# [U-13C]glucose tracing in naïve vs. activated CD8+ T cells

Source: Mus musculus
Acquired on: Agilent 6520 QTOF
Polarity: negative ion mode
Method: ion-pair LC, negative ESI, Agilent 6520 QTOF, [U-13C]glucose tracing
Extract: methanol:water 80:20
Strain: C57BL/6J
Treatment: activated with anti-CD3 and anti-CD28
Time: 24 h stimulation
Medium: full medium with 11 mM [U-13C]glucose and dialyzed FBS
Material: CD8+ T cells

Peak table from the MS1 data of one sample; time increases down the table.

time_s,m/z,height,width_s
88,268.999,1.5e3,2
88,342.269,1.5e3,1
88,180.978,1.3e3,1
91,185.082,2.0e3,2
92,338.104,2.0e3,2
92,313.246,1.5e3,2
92,569.025,1.4e3,10
92,407.263,1.7e3,2
92,296.994,3.8e3,1
92,449.019,1.5e3,3
92,369.010,1.4e3,1
92,429.012,1.3e3,4
93,501.028,1.3e3,3
93,248.975,4.4e3,5
93,136.863,3.5e3,2
93,397.010,1.6e3,3
93,413.010,1.5e3,3
93,431.010,1.5e3,3
93,445.019,1.4e3,3
93,427.010,1.4e3,3
93,483.026,1.3e3,4
93,236.996,1.2e3,4
93,375.007,2.1e3,3
93,268.997,1.8e3,3
93,365.013,1.3e3,1
93,475.015,1.7e3,4
94,457.015,1.8e3,18
94,305.009,1.6e3,3
94,467.015,1.5e3,6
94,459.013,1.3e3,4
94,461.017,1.3e3,6
94,299.004,1.5e3,3
94,283.006,1.5e3,4
94,485.017,1.4e3,4
94,191.005,1.2e3,6
94,521.016,1.2e3,2
94,321.009,1.9e3,6
94,401.018,1.7e3,4
94,345.006,1.7e3,5
94,501.021,1.7e3,7
